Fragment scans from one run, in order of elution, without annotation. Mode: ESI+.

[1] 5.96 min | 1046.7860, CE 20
strong (>30%): 159.1108 261.2137 313.2775 335.2520 337.2765 347.2617 403.2458 421.2651 437.2549 439.2639 440.2679 573.4801 575.5023 1046.7872
medium (5-30%): 151.1463 239.2355 375.2459 385.2312

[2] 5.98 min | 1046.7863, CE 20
strong (>30%): 263.2406 313.2712 313.2856 335.2563 338.2210 439.2702 573.4799 1046.7909
medium (5-30%): 258.1347 261.2262 303.2188 337.2737 347.2545 403.2383 421.2591 437.2519 440.2833 575.4976

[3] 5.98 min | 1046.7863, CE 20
strong (>30%): 261.2199 313.2661 337.2789 439.2639 776.5011 1046.8019
medium (5-30%): 263.2296 263.2428 289.2186 313.2844 357.2338 403.2455 415.2715 416.2654 421.2391 421.2614 437.2557 440.2764

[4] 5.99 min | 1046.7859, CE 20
strong (>30%): 261.2202 313.2758 314.2762 335.2664 385.2367 439.2722 573.4910 575.5026 592.4796
medium (5-30%): 107.0450 313.2574 314.2193 339.2058 357.2417 403.2560 419.2362 437.2454 438.2430

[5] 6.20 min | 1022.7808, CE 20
strong (>30%): 239.2365 415.2685
medium (5-30%): 240.2431 313.2783 335.2552 397.2487 416.2699 573.4602 573.4922 591.4927
weak (<5%): 124.0807 143.0356 237.2222 314.2761 337.2650 398.2722 406.8551 417.2916

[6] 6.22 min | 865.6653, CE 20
strong (>30%): 201.1572 203.1434 221.1459 221.1604 349.2517 847.6702 865.6666
medium (5-30%): 119.0844 133.1000 163.1113 171.1178 189.1248 326.1976 340.2389 485.3988 565.4056 704.5306 848.6685

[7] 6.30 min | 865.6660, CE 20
strong (>30%): 165.0846 203.1430 221.1567 757.5992 847.6608 865.6697
medium (5-30%): 121.0951 163.1088 181.1203 299.2035 375.2641 485.3955 563.4401 566.4122 704.5291 784.6299 848.6238 848.6594

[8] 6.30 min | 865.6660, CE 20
strong (>30%): 159.1115 163.1210 165.0882 192.1384 203.1407 204.1370 221.1590 251.1391 583.4083 690.5160 755.5941 756.6093 757.6137 848.6883
medium (5-30%): 207.1361 222.1632 704.5574 755.5516

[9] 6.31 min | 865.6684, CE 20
strong (>30%): 157.1006 168.0697 203.1435 221.1476 221.1619 439.2307 847.6511 848.6732
medium (5-30%): 151.0754 163.1102 173.1346 212.1179 321.2344 398.0673 498.4263 705.5477 769.8655 784.6165

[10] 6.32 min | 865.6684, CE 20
strong (>30%): 203.1412 221.1527 755.6068 848.6606
medium (5-30%): 121.1007 187.1485 204.1379 221.1357 325.2215 352.2422 503.4514 566.4006 658.5220 705.5436 755.5826 771.5969 847.6202 865.6575

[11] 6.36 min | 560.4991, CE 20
strong (>30%): 151.0681 151.0784 417.3637 417.3882 418.3723
medium (5-30%): 139.0786 151.0849 152.0722 152.0841 177.0245 277.1845 278.1825 280.7747 409.3899 544.5078
weak (<5%): 125.1334 175.1111 469.7528

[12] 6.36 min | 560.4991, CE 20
strong (>30%): 151.0764 417.3708
medium (5-30%): 277.1695 277.1910 278.1790 418.3659 418.3829
weak (<5%): 152.0682 152.0862 153.0955 176.1089 223.0017 277.0919 278.1966 290.2924 437.0165 543.5023 544.4910

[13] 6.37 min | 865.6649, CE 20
strong (>30%): 133.1040 163.1114 165.0947 203.1365 203.1502 204.1471 221.1509 281.2025 785.6128 847.6285 848.6530 865.6604
medium (5-30%): 222.1404 222.1575 267.2128 286.2007 704.5313 784.6045

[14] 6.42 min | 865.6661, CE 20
strong (>30%): 203.1473 221.1520 270.1897 502.3372 565.4031 704.5471 756.6035 847.6442 848.6591 849.6657
medium (5-30%): 119.0826 135.1106 145.1042 395.3240 448.0093 656.4906 784.5939 785.5869

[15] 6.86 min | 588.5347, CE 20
strong (>30%): 151.0744 417.3725 418.3707
medium (5-30%): 111.1224 139.0798 153.0803 293.2030 560.5126 571.5189
weak (<5%): 112.1224 152.0833 153.0922 155.1432 175.1116 274.7901 305.2116 306.2129 419.4035

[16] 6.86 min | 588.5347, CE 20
strong (>30%): 151.0752 417.3670
medium (5-30%): 139.0780 153.0864 153.1005 418.3599 418.3795 420.3719 571.4954
weak (<5%): 135.0781 152.0726 152.0810 155.1400 175.1110 189.1250 293.2145 305.2052 572.5087

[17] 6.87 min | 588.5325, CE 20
strong (>30%): 151.0756 417.3701
medium (5-30%): 152.0760 153.0920 418.3737 418.3899 571.5248
weak (<5%): 109.1047 139.0717 153.1304 154.0994 175.1126 189.1256 305.2065 418.4890 419.3729 419.3860 571.4890

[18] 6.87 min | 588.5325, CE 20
strong (>30%): 151.0747 417.3715 418.3744
medium (5-30%): 153.0885 305.1979 417.4026 418.4604
weak (<5%): 111.1149 136.0726 139.0698 152.0705 152.0806 155.1489 175.0752 176.1183 306.2103 419.3786 571.5002

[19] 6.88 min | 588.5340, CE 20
strong (>30%): 151.0758 417.3746 418.3745
medium (5-30%): 152.0793 153.0895
weak (<5%): 111.1095 111.1158 125.1347 135.0778 135.0871 139.0733 175.1132 305.1987 305.2182 417.4881 571.4807 571.5046 588.5353

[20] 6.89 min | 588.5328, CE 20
strong (>30%): 151.0761 417.3686 418.3733
medium (5-30%): 152.0791 153.0895 175.1040 571.5100
weak (<5%): 111.1154 125.1300 139.0726 153.1007 189.1273 305.1942 305.2089 305.2211 417.7333 419.3743 572.4961

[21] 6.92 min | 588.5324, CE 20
strong (>30%): 151.0738 417.3713
medium (5-30%): 152.0787 153.0867 418.3729 565.9262 571.4954
weak (<5%): 125.1336 153.0968 189.1275 257.2450 305.1892 305.2105 316.0953 391.7725 419.3789 545.2974 565.7972

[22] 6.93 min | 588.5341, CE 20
strong (>30%): 151.0730 417.3733
medium (5-30%): 153.0909 305.2009 417.3440 418.3766
weak (<5%): 111.1230 135.0849 152.0827 175.1118 180.0819 306.2073 399.3663 419.3805 438.9185 571.5154 572.4883 572.5129

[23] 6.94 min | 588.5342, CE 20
strong (>30%): 151.0766 417.3713
medium (5-30%): 151.0677 151.1662 153.0906 418.3734
weak (<5%): 111.1198 135.0896 135.1241 161.1891 277.1979 294.1783 305.1996 413.9141 418.4577 563.4456 571.5046 572.5356

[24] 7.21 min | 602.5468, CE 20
strong (>30%): 137.0605 403.3495 404.3576
medium (5-30%): 138.0705 319.2350 585.5320
weak (<5%): 100.0578 104.1046 111.0754 125.1290 125.1380 138.0603 151.0721 236.8610 374.1412 404.3815 405.3707 586.5582

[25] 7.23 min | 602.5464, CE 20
strong (>30%): 137.0514 137.0609 403.3590
medium (5-30%): 167.1692 404.3661
weak (<5%): 112.1202 125.1294 139.0661 147.0816 151.0717 161.0954 161.1060 205.2437 403.2947 404.3378 585.5276 586.5492 595.4719

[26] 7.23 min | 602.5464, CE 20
strong (>30%): 137.0590 403.3522 403.3679
medium (5-30%): 138.0597 138.0668 404.3508 404.3668 586.5216
weak (<5%): 125.1291 143.1276 146.9829 151.0652 372.2686 403.3125 404.1771 425.4506 585.5112 586.5562

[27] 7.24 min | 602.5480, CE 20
strong (>30%): 137.0578 403.3577
medium (5-30%): 111.1113 151.0799 404.3516 404.3687 405.3567 585.5302 585.5655
weak (<5%): 109.0680 111.1185 164.1468 176.1504 183.1770 221.2389 255.8913 403.2863 586.5266

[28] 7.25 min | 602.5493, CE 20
strong (>30%): 137.0609 403.3482 403.3651 404.3580
medium (5-30%): 111.1210 111.1298 138.0604 405.3691 585.5422
weak (<5%): 109.0616 109.0677 141.0067 177.1168 189.1161 277.2217 361.2374 402.9595 585.5070

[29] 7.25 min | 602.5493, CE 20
strong (>30%): 137.0614 403.3536
medium (5-30%): 111.1191 137.0511 151.0730 404.3561
weak (<5%): 108.0825 125.1350 137.0061 138.0643 139.0676 161.0905 285.0868 387.3186 403.2698 405.3536 585.5048 586.5244

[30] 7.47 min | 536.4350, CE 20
strong (>30%): 119.0885 444.3881 521.3995
medium (5-30%): 107.0840 123.1176 135.1152 137.1359 149.1373 157.0967 159.1090 171.1123 171.1192 183.1169 185.1294 267.2054 285.1773 323.2697 445.3818

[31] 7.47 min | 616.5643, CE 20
strong (>30%): 151.0739 417.3714 418.3730
medium (5-30%): 135.0833 153.0886 163.1369 333.2364 417.3209 418.3405 418.3957 419.3717 599.5294 600.5347
weak (<5%): 175.1122 334.2406 399.3554 437.8962 599.5563

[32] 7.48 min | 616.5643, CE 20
strong (>30%): 151.0738 417.3704 418.3741
medium (5-30%): 139.0658 152.0753 153.0880 333.2256 418.0391 599.5458
weak (<5%): 107.0899 125.1235 135.0814 147.1145 175.1146 203.1497 321.2365 333.2488 600.5565

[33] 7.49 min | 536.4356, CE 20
strong (>30%): 105.0716 107.0826 109.1035 119.0844 133.1004 137.1292 143.0834 145.1040 147.1187 157.0888 157.1093 161.1347 171.1204 173.1275 181.0986 266.1964 444.3805
medium (5-30%): 119.0930

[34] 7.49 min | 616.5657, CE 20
strong (>30%): 151.0726 417.3716
medium (5-30%): 135.0805 152.0830 418.3773 599.5341
weak (<5%): 136.0809 139.0731 153.0780 153.0899 154.0864 175.1120 189.1259 190.0372 217.1568 231.2078 419.3864 600.5531

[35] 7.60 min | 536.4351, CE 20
strong (>30%): 107.0806 119.0879 121.1092 135.1176 143.0864 147.1174 171.1171 177.1696 183.1113 201.1623 203.1788 209.1329 227.1829 237.1616 251.1758 265.1986 444.3756 445.3583

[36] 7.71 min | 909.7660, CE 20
strong (>30%): 173.1400 526.7320 717.4541
medium (5-30%): 121.1014 181.1304 335.2565 445.3891 566.3145 573.4890 579.5338 633.7435 815.5243 907.5765

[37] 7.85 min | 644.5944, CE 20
strong (>30%): 151.0755 417.3701 418.3746
medium (5-30%): 135.0809 153.0898 419.3805 627.5676
weak (<5%): 111.1191 139.0778 152.0790 165.0903 175.1116 191.1719 209.1792 361.2726 362.2570 420.3757 628.5709

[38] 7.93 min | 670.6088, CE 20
strong (>30%): 151.0747 417.3728
medium (5-30%): 139.0706 153.0875 161.0992 165.0928 175.1138 189.1237 210.1832 231.1746 387.2802 399.3647 418.3569 418.3730 418.3977 653.5837 653.6177 654.5927

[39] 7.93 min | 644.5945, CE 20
strong (>30%): 151.0757 417.3684
medium (5-30%): 418.3712 627.5665
weak (<5%): 109.1026 111.1154 135.0840 139.0705 152.0782 153.0811 153.0925 161.0937 189.1057 349.2699 361.2829 418.3945 628.5612 628.5919

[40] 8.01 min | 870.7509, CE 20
strong (>30%): 573.4771 575.5020 576.5052 577.5052 597.4838 598.4899 870.7473
medium (5-30%): 161.1343 261.2131 337.2628 570.4314 573.5024 574.4612 574.4878 853.6960 853.7431 854.7164 854.7490

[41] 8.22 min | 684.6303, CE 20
strong (>30%): 137.0602 403.3530
medium (5-30%): 138.0631 265.2524 395.8034 404.3570 404.3783 667.5907 668.5984
weak (<5%): 109.0982 137.1327 161.0995 165.0889 171.1064 235.1709 247.2377 405.3760 412.4504

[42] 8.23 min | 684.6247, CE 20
strong (>30%): 137.0607 403.3573
medium (5-30%): 138.0644 265.2536 404.3609 667.5927 668.5997 668.6277
weak (<5%): 109.1049 125.1332 126.9407 135.1192 139.0630 155.0974 163.0693 175.1091 405.3459 668.5624

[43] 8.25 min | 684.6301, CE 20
strong (>30%): 137.0600 403.3557 404.3596
medium (5-30%): 107.0903 138.0542 151.0632 155.1030 265.2532 373.3126 667.5878 669.6333
weak (<5%): 125.1333 133.0943 171.1068 187.1257 266.2579 403.4560 457.3751

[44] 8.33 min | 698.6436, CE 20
strong (>30%): 151.0748 417.3703 418.3732
medium (5-30%): 152.0769 161.0956 175.1101 189.1255 399.3562 415.3165 419.3779 681.6159
weak (<5%): 111.1194 135.0808 139.0772 153.0878 400.3625 682.6112 682.6365

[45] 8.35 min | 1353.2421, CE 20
strong (>30%): 417.3713 655.5970 672.6285 681.6127 698.6387 699.6422
medium (5-30%): 189.1290 399.3596 418.3660 418.3846 655.6245 656.6028 673.6331 682.6223
weak (<5%): 175.1027 265.2561 415.3169 700.6599

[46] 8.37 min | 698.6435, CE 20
strong (>30%): 151.0772 417.3719 418.3755
medium (5-30%): 152.0781 153.0924 161.0955 175.1141 189.1272 399.3624 415.3210 681.6175 682.6144
weak (<5%): 135.0827 139.0773 189.1361 265.2535 400.3648 419.3802

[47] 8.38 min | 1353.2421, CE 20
strong (>30%): 417.3705 655.5970 672.6299 681.6154 698.6404 699.6454
medium (5-30%): 175.1114 189.1304 399.3615 415.3199 418.3788 655.5617 656.6025 657.6115 673.6276 682.6218 700.6351
weak (<5%): 397.3484

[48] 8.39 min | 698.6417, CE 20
strong (>30%): 151.0771 417.3710 418.3765
medium (5-30%): 152.0797 153.0935 161.0990 175.1147 189.1280 399.3623 415.3195 419.3786 681.6157 682.6202
weak (<5%): 125.1295 135.0821 139.0777 175.1067 203.1381

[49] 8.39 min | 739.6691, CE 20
strong (>30%): 417.3838

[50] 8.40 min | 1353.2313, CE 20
strong (>30%): 417.3733 655.6009 672.6234 681.6124 682.6202 698.6431 699.6425
medium (5-30%): 399.3660 400.3685 418.3722 425.9487 457.3693 656.5993 656.6312 673.6257 698.6155 698.7862 700.6603

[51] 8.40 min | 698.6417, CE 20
strong (>30%): 151.0777 417.3723 418.3776
medium (5-30%): 153.0922 175.1134 189.1300 399.3634 415.3196 681.6113 682.6304
weak (<5%): 139.0728 152.0815 161.0977 203.1425 265.2523 400.3676 419.3820 682.6022

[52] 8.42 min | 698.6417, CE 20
strong (>30%): 151.0766 417.3729 418.3753
medium (5-30%): 139.0770 175.1134 399.3613 419.3802 681.6176 682.6215
weak (<5%): 139.1485 152.0820 153.0917 161.0965 189.1249 189.1330 400.3606 415.3219 682.5977

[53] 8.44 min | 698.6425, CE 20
strong (>30%): 151.0771 417.3736
medium (5-30%): 151.0688 152.0772 161.0992 175.1103 189.1294 418.3740 681.6038 681.6304
weak (<5%): 153.0958 399.3485 399.3632 415.3138 419.3808 672.6267 682.5998 698.6501

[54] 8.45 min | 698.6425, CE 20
strong (>30%): 151.0784 417.3733 418.3781
medium (5-30%): 399.3683 681.6146 682.6241
weak (<5%): 111.1156 152.0798 153.0906 161.0962 175.1084 175.1194 189.1218 189.1340 398.3010 415.3199 419.3828 683.6302

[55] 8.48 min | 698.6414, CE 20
strong (>30%): 151.0736 417.3701 418.3763
medium (5-30%): 114.1374 151.0816 152.0821 152.0882 153.0948 161.0968 175.1092 189.1266 399.3621 420.7651 681.5972
weak (<5%): 162.0941 338.0918 522.5161 681.6353

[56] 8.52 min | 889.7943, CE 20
strong (>30%): 261.2306
medium (5-30%): 222.1552 275.1822 465.7820 589.5269 605.4592 607.5758 614.2411

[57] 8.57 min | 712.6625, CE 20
strong (>30%): 139.1567 149.0948 149.1022 165.0920 429.3353 430.3353 431.3880 695.6272 696.6448
medium (5-30%): 153.0912 166.0977 167.1013 167.1123 189.1252 263.2453 265.2508 432.3831 696.6091

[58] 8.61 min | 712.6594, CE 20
strong (>30%): 149.0968 165.0927 167.1069 431.3897 695.6317
medium (5-30%): 123.1159 150.0999 153.0987 259.2447 263.2410 413.3830 429.3322 429.7206 430.3401 431.3558 432.3790 696.6019 696.6378

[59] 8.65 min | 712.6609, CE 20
strong (>30%): 109.1039 135.0759 149.0971 153.0876 153.0970 154.0925 155.1088 165.0920 167.1090 189.1273 263.2332 429.3291 431.3908 471.3425 599.6266 695.6244
medium (5-30%): 151.0798 696.6336

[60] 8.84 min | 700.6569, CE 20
strong (>30%): 151.0769 417.3721 418.3749
medium (5-30%): 152.0802 153.0909 683.6295 684.6304
weak (<5%): 135.0825 139.0772 175.1056 175.1162 189.1266 265.2472 399.3645 417.3149 419.3366 419.3600 419.3824

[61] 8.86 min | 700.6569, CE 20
strong (>30%): 151.0764 417.3720 418.3741
medium (5-30%): 153.0936 683.6309 684.6325
weak (<5%): 126.1429 135.0802 139.0770 152.0791 153.0867 175.1146 265.2541 419.3694 419.3853 684.5638 685.6434 686.6085

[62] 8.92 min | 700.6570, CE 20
strong (>30%): 151.0775 417.3716 418.3744
medium (5-30%): 139.0725 151.0672 153.0910 406.3302 683.6378
weak (<5%): 135.0803 136.0759 136.0903 152.0758 189.1238 418.3326 419.3778 684.6404 685.6097 685.6368

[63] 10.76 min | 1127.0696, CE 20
strong (>30%): 109.1070 123.1197 137.1342 149.1302 177.1662 189.1619 1127.0863
medium (5-30%): 109.0968 121.1014 123.1054 135.1158 147.1146 163.1457 205.1958 217.1942 231.2142 243.2145 1110.0529

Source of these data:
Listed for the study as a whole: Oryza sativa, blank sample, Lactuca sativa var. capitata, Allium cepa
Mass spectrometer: Waters Xevo G2 Q-Tof
Run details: organism: Prunus mume; tissue: fruit
Dataset: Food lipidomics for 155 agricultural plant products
